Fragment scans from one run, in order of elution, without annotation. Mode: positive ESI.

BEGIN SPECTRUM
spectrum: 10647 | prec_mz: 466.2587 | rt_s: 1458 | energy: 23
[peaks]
[51.4933 466]
[61.3883 462]
[91.2173 547]
[103.5185 466]
[108.6454 416]
[166.6883 401]
[167.2396 644]
[228.9598 1000]
[228.9745 909]
END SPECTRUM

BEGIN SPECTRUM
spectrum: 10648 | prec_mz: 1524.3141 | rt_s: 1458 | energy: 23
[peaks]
[150.7218 497]
[174.2944 599]
[188.4165 532]
[191.3781 511]
[191.8504 625]
[202.0892 1000]
[411.3507 743]
[708.4981 682]
[1083.6240 600]
[1188.0720 563]
[1199.4092 583]
END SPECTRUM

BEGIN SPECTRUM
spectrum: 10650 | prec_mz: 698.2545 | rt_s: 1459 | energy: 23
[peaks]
[127.8840 547]
[197.8387 587]
[202.0896 1000]
[203.0712 494]
[228.9666 709]
[295.1036 658]
[683.7975 527]
END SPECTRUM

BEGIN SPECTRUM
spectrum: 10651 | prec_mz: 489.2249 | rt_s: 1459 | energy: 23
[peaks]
[59.0721 57]
[132.0467 58]
[202.0894 126]
[460.5357 53]
[489.2251 1000]
END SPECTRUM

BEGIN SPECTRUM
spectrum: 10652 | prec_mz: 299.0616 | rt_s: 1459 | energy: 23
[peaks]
[53.8949 668]
[126.0672 582]
[225.1275 911]
[228.9647 1000]
[258.9378 684]
[261.2638 631]
[284.3141 630]
END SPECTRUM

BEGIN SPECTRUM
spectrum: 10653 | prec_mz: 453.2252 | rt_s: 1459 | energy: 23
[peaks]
[70.9721 174]
[228.9683 574]
[287.9739 240]
[304.2324 193]
[306.1548 198]
[324.1374 202]
[453.2250 1000]
END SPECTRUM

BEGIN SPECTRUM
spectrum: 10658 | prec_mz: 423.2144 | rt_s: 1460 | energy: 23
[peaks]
[61.9307 52]
[84.9153 71]
[96.0808 57]
[166.9000 62]
[170.9388 55]
[202.0779 463]
[203.0840 58]
[221.8724 60]
[228.9705 209]
[287.3433 73]
[355.0286 62]
[407.1937 54]
[423.2146 1000]
END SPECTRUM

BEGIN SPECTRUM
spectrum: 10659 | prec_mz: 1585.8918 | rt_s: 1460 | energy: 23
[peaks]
[202.0778 1000]
[203.0820 231]
[213.5374 165]
[291.8698 172]
[301.1386 194]
[618.8810 187]
[618.9468 169]
[638.8770 166]
[697.1634 170]
[734.0893 184]
[1466.1881 203]
END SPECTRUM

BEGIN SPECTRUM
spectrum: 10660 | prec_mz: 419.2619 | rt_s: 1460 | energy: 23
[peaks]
[87.9508 130]
[90.9183 130]
[94.8727 125]
[202.0778 1000]
[203.0822 178]
[244.1871 124]
[384.3156 141]
[392.3651 145]
END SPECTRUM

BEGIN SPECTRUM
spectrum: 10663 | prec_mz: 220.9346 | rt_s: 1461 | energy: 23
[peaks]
[79.8816 203]
[90.9766 914]
[202.0774 1000]
[208.1611 208]
END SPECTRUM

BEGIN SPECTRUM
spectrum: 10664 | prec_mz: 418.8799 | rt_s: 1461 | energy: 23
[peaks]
[92.8585 185]
[176.2289 159]
[202.0774 1000]
[257.9668 164]
[263.9463 157]
[353.3691 184]
[404.3718 182]
[404.8623 197]
END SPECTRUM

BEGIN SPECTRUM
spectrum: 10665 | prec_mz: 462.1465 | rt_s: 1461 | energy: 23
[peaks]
[78.8792 172]
[110.1226 164]
[202.0777 1000]
[203.0840 217]
[386.4504 180]
END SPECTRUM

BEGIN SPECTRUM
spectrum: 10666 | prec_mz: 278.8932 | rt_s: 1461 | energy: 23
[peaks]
[180.8697 153]
[202.0779 1000]
END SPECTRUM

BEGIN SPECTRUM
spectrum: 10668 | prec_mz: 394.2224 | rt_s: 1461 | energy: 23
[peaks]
[51.0315 167]
[51.0333 182]
[60.9131 179]
[62.0758 173]
[68.8885 178]
[86.1200 181]
[112.9743 188]
[141.9530 224]
[151.1452 189]
[202.0780 1000]
[384.3177 197]
END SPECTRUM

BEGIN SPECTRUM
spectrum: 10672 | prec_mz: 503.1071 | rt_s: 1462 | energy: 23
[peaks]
[76.9307 213]
[167.0557 203]
[202.0781 1000]
[281.0517 290]
[299.0618 589]
[415.0378 563]
[470.2933 168]
END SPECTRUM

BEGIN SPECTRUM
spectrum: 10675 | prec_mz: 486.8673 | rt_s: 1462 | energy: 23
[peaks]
[64.7709 539]
[72.2597 526]
[87.7125 526]
[106.1395 556]
[106.3426 571]
[147.3209 537]
[221.8380 526]
[228.9657 1000]
[275.3901 562]
[445.5593 569]
END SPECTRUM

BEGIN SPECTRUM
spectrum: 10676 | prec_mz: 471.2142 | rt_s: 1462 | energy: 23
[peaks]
[73.9529 240]
[253.0612 270]
[314.2183 222]
[423.2135 206]
[437.4708 209]
[471.2133 1000]
END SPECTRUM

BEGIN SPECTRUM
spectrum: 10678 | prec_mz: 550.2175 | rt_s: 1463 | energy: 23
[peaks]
[145.1169 929]
[208.9663 799]
[369.2709 855]
[435.2593 988]
[460.3888 1000]
[517.3331 984]
END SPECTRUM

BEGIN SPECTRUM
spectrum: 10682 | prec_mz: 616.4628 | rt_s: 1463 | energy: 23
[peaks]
[136.8347 219]
[140.8785 202]
[144.1323 248]
[150.8972 217]
[208.0496 241]
[213.7969 263]
[228.9716 1000]
[282.7716 296]
[312.7488 243]
[345.1670 248]
[364.1577 240]
[425.6962 235]
[431.6751 225]
[438.7948 232]
[498.8662 223]
[502.0306 232]
[510.7184 231]
END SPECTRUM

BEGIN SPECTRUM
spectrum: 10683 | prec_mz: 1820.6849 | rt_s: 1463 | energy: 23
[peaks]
[161.2535 803]
[195.5249 1000]
[408.8164 911]
[564.4793 976]
[580.6917 937]
[829.6379 859]
END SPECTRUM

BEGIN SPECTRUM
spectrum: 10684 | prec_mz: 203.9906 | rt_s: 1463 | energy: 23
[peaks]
[69.0345 139]
[170.9318 146]
[203.9908 1000]
END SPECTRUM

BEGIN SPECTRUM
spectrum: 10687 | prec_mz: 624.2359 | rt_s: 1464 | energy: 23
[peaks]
[134.8482 937]
[226.0453 927]
[313.1963 1000]
[387.0015 838]
[406.0036 951]
[484.5370 894]
[576.0537 922]
END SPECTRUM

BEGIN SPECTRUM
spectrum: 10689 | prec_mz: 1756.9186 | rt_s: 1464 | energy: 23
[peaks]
[154.8425 641]
[184.9637 726]
[213.3184 838]
[324.3553 660]
[402.9069 607]
[416.5804 1000]
[927.5203 682]
END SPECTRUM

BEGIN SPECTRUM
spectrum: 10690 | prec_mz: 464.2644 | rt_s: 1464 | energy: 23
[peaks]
[207.8927 855]
[316.1568 827]
[323.7350 1000]
[324.0782 839]
END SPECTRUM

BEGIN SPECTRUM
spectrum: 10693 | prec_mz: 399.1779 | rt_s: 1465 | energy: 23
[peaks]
[170.0770 20]
[228.9645 27]
[245.1656 19]
[292.9785 22]
[399.1777 1000]
END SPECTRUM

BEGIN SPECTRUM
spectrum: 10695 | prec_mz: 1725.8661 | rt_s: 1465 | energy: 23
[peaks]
[202.0894 1000]
[215.2554 573]
[228.9688 605]
[231.9104 615]
[385.8711 496]
[478.6007 534]
[709.0695 582]
[786.1519 630]
[899.3110 573]
END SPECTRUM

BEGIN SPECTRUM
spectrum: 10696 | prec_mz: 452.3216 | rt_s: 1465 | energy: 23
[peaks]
[60.0191 518]
[74.0567 439]
[77.9606 523]
[88.9780 649]
[117.1250 456]
[175.0527 476]
[178.0733 458]
[202.0895 1000]
[212.8140 459]
[228.9637 570]
[413.6705 529]
[424.1259 532]
END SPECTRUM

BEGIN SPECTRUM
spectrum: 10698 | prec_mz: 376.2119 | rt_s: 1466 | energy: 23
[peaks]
[108.9023 949]
[116.1583 972]
[137.9136 881]
[143.9583 1000]
[211.8278 916]
END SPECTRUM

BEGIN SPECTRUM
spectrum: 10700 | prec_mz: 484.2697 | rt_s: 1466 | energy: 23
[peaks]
[88.9782 506]
[121.8693 436]
[194.1931 404]
[223.8196 377]
[416.0353 495]
[484.2757 1000]
END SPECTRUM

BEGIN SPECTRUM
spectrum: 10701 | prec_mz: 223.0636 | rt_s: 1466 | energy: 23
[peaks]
[53.2629 119]
[54.5463 122]
[55.3929 131]
[64.7010 117]
[66.3874 133]
[91.7956 140]
[129.2666 116]
[169.2640 139]
[206.3280 129]
[223.0641 1000]
END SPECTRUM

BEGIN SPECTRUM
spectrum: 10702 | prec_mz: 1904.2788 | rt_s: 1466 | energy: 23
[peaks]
[155.0149 741]
[218.9565 1000]
[257.3648 932]
[290.2151 880]
[294.7335 914]
[318.2190 795]
[340.6238 856]
[454.5067 880]
[470.6492 887]
[1327.9849 820]
[1332.3195 903]
[1338.5376 817]
[1638.0631 816]
[1655.2710 907]
END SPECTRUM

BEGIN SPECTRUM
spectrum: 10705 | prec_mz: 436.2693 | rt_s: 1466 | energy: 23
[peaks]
[133.8359 380]
[141.0602 377]
[228.9657 1000]
[236.0247 358]
[365.3312 415]
END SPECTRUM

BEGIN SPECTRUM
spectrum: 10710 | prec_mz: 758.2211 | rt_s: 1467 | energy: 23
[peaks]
[106.8927 56]
[118.1236 53]
[149.0452 136]
[167.0556 101]
[202.0894 87]
[218.1519 55]
[221.0842 118]
[225.0429 87]
[228.9635 64]
[239.0948 222]
[281.0509 380]
[299.0617 1000]
[341.0179 107]
[355.0692 538]
[359.0277 377]
[415.0366 368]
[429.0887 745]
[503.1077 662]
END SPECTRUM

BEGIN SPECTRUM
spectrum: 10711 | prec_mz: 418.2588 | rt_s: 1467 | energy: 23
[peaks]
[55.0320 712]
[55.9189 817]
[66.8984 766]
[66.9720 810]
[72.9464 757]
[282.1835 788]
[384.7292 996]
[405.1230 1000]
END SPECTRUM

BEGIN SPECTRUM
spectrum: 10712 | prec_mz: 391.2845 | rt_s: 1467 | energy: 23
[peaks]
[52.9236 542]
[62.9157 480]
[84.9747 512]
[141.1408 514]
[147.0919 583]
[202.0895 1000]
[224.2360 578]
[228.9664 861]
[245.8516 506]
END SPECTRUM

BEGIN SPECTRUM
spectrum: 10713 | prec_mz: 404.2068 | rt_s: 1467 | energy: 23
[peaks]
[56.0271 529]
[91.8762 535]
[122.9620 549]
[149.0942 496]
[163.0099 473]
[166.2178 548]
[202.0896 1000]
[228.9621 518]
[379.7820 651]
[393.8258 628]
END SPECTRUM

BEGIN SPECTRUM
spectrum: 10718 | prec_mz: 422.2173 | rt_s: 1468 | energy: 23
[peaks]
[146.0042 354]
[202.0895 645]
[228.9698 1000]
[245.8636 311]
[264.0180 333]
END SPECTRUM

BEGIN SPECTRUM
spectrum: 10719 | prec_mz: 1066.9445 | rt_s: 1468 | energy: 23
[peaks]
[223.8516 217]
[228.9624 1000]
[263.8591 210]
[416.7518 232]
[785.4589 213]
[836.5813 223]
[866.1779 216]
[905.1391 211]
END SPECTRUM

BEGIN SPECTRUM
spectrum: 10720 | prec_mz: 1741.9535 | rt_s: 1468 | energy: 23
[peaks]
[151.9875 500]
[153.7815 480]
[188.0596 524]
[202.0892 1000]
[229.0430 508]
[266.0950 536]
[267.3639 502]
[333.4872 541]
[485.0128 484]
[559.0663 482]
[601.6691 519]
[1072.3597 539]
END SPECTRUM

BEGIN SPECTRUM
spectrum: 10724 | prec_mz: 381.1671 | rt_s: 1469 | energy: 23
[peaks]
[50.9432 53]
[53.0797 49]
[56.9258 57]
[82.9781 46]
[129.9908 49]
[381.1668 1000]
END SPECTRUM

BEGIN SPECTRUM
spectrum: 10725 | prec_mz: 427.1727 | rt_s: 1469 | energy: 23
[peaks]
[147.0266 149]
[188.2212 161]
[202.0895 310]
[228.9633 196]
[253.7411 169]
[266.2892 163]
[427.1724 1000]
END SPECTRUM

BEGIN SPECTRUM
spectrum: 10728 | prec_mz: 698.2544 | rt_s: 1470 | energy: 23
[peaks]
[78.9284 477]
[117.9904 527]
[135.9149 537]
[202.0895 1000]
[289.0960 520]
[295.1042 781]
[539.2385 571]
END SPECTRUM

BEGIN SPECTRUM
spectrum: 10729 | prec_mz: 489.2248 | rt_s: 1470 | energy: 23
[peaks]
[79.0237 55]
[89.9149 48]
[119.1501 42]
[137.1815 56]
[159.0698 54]
[191.8636 48]
[292.7217 55]
[367.1454 51]
[489.2254 1000]
END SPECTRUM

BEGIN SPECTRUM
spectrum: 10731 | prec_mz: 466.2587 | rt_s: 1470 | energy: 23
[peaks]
[83.9565 599]
[202.0895 1000]
[429.8972 632]
[450.2218 552]
END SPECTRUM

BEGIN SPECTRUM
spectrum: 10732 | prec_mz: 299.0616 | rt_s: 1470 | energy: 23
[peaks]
[109.9071 602]
[225.1268 1000]
[274.1008 562]
[299.0636 955]
END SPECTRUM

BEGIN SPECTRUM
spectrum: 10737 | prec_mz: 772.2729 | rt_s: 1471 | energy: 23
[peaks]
[82.1485 489]
[82.6533 521]
[114.9685 730]
[153.2835 553]
[194.3623 530]
[202.0893 1000]
[531.8780 521]
END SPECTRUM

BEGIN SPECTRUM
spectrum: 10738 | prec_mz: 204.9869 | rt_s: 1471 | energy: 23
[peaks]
[88.9783 217]
[100.0490 108]
[196.8769 103]
[204.9870 1000]
END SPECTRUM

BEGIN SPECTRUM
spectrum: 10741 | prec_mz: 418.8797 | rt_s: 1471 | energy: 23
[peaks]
[83.0381 834]
[193.2270 870]
[212.2042 829]
[310.8158 871]
[406.9105 1000]
END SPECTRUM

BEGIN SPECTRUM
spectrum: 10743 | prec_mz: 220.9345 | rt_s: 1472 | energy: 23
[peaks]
[59.0188 225]
[67.8946 220]
[90.9767 1000]
[126.0512 221]
[209.0894 189]
END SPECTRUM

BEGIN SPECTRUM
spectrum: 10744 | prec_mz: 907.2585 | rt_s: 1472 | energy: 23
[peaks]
[107.9668 876]
[144.0210 666]
[147.0372 639]
[164.8862 631]
[211.9320 722]
[355.0716 1000]
[398.7580 671]
[430.0869 657]
[492.2955 733]
[627.0924 808]
END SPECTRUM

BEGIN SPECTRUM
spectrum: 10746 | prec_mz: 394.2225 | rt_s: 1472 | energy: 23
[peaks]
[54.0627 1000]
[158.0598 949]
[302.3074 972]
[326.2051 904]
[343.7810 985]
END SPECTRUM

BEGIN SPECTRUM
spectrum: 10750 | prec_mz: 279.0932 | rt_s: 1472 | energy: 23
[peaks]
[50.0248 79]
[57.0767 72]
[59.8881 94]
[61.9561 80]
[137.0703 77]
[160.9886 80]
[279.0931 1000]
END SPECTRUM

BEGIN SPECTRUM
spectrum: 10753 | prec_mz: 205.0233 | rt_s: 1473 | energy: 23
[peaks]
[80.9713 94]
[88.9783 161]
[146.9782 98]
[205.0231 1000]
END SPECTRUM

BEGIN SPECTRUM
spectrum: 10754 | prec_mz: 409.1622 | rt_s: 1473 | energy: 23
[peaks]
[137.1209 274]
[186.0685 271]
[407.3861 258]
[409.1618 1000]
END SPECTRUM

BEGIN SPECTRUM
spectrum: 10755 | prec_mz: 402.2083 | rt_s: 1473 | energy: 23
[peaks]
[121.0829 486]
[202.0894 1000]
[275.8819 544]
[325.3368 478]
END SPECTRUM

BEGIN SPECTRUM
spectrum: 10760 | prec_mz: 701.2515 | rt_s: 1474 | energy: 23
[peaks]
[75.9313 756]
[153.0208 732]
[166.9443 690]
[228.9691 1000]
[348.0726 667]
[364.7332 828]
[485.8791 795]
[509.2674 782]
[554.1844 782]
END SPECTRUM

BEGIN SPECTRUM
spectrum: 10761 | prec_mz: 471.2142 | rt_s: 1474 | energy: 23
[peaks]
[57.0084 130]
[61.0615 135]
[76.9539 151]
[184.1075 134]
[320.1589 146]
[343.0049 142]
[463.0840 150]
[469.4686 144]
[471.2136 1000]
END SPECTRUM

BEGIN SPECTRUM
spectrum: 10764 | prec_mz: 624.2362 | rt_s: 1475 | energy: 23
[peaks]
[91.0946 850]
[190.2290 1000]
[217.9178 751]
[218.7619 777]
[367.2413 879]
[578.9163 820]
END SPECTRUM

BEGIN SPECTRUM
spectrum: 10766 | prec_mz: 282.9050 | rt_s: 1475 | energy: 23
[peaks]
[53.9324 888]
[106.0128 1000]
[189.0175 915]
[243.1024 959]
END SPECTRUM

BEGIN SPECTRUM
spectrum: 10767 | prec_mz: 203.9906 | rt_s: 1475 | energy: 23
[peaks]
[67.8926 161]
[82.9101 128]
[203.9905 1000]
END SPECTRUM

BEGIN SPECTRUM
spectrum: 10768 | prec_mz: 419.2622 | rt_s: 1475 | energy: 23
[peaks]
[52.8931 189]
[66.9458 149]
[202.0777 1000]
[203.0847 171]
[221.8787 179]
[225.2843 166]
[251.1263 172]
[282.9061 177]
END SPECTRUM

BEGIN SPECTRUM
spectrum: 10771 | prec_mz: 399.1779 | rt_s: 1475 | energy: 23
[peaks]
[202.0779 138]
[203.0820 22]
[311.9341 22]
[356.2684 22]
[399.1780 1000]
END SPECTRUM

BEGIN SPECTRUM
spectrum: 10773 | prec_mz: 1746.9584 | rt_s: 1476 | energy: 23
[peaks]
[156.9842 210]
[177.1031 191]
[195.6848 202]
[202.0775 1000]
[203.0839 258]
[217.5326 225]
[255.7942 183]
[535.0754 195]
[648.6249 229]
END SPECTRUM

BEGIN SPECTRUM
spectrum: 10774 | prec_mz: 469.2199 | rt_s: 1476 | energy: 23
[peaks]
[95.0515 176]
[112.0265 195]
[135.8855 164]
[160.1078 176]
[172.1392 177]
[180.9061 191]
[190.8009 178]
[202.0776 1000]
[418.0791 234]
[469.2202 713]
END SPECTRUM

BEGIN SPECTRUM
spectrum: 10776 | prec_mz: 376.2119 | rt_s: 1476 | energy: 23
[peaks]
[50.0486 146]
[70.0487 186]
[80.9071 136]
[97.9111 160]
[108.9287 157]
[202.0779 1000]
[203.0822 209]
[228.9721 208]
[305.3469 159]
END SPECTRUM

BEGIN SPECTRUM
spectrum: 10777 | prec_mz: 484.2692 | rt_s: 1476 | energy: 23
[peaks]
[62.9670 165]
[120.0981 204]
[187.7836 189]
[201.9196 210]
[202.0776 1000]
[224.9650 207]
[280.1573 200]
[355.9078 223]
[484.2747 649]
END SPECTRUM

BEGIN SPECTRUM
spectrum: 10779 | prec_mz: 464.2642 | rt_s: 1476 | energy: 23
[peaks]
[82.9001 139]
[103.9116 146]
[109.9259 131]
[202.0780 1000]
[203.0811 152]
[228.9661 208]
[295.8484 137]
[308.9397 154]
[392.6841 183]
END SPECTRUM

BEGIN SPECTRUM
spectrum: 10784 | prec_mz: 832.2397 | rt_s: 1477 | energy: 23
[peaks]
[154.0772 76]
[202.0781 323]
[221.0848 135]
[228.9600 93]
[228.9725 94]
[238.7853 78]
[239.0946 146]
[281.0513 163]
[299.0622 239]
[355.0703 1000]
[381.1858 77]
[415.0386 113]
[426.0719 86]
[429.0904 120]
[442.1905 99]
[450.0940 80]
[694.5883 96]
[724.2628 80]
END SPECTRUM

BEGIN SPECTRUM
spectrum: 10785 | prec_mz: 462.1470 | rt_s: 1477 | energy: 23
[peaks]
[73.9044 124]
[125.0228 142]
[169.1760 148]
[169.1855 146]
[202.0775 1000]
[228.9675 172]
[296.3646 151]
END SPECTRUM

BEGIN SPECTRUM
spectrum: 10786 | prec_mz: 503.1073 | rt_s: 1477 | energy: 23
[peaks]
[68.0717 179]
[75.9061 194]
[118.9127 198]
[149.0445 215]
[179.0434 178]
[180.0532 173]
[197.1833 218]
[202.0778 1000]
[203.0832 184]
[263.7591 174]
[281.0495 218]
[299.0612 493]
[359.0297 290]
[374.0162 193]
[415.0379 697]
[422.0578 208]
[465.0241 168]
END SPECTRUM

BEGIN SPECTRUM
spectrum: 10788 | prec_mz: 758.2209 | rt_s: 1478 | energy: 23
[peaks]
[80.9479 68]
[90.9360 63]
[117.9114 58]
[149.0450 189]
[167.0560 61]
[221.0846 218]
[225.0424 122]
[231.0311 58]
[239.0948 185]
[281.0508 379]
[295.1029 90]
[299.0614 1000]
[341.0178 98]
[355.0705 362]
[359.0281 301]
[415.0366 446]
[429.0884 801]
[503.1077 545]
END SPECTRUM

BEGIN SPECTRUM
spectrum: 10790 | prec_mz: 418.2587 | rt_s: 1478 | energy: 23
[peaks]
[55.0751 822]
[59.4099 940]
[67.1482 798]
[86.4235 844]
[86.6873 1000]
[95.7726 929]
[98.0796 718]
[118.8609 795]
[129.3201 835]
[209.6481 958]
[253.3752 839]
[271.3540 782]
END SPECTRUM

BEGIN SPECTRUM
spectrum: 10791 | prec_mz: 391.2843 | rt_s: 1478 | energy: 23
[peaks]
[58.0260 484]
[120.1377 456]
[174.1658 427]
[200.2083 546]
[228.9677 1000]
[265.7559 465]
[270.7213 421]
[369.0495 504]
[382.0836 605]
END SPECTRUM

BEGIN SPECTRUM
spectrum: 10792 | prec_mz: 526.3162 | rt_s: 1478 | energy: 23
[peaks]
[118.8607 1000]
[209.9000 937]
[230.0682 773]
[263.0226 891]
[485.4427 826]
END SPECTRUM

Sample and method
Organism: Homo sapiens
MS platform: Thermo Orbitrap Exploris 240
Sample: treatment: HCMV infection (TB40/E-GFP); time: 24 hours post infection; strain: HFF-hTERT fibroblasts; material: cultured fibroblast cells
Data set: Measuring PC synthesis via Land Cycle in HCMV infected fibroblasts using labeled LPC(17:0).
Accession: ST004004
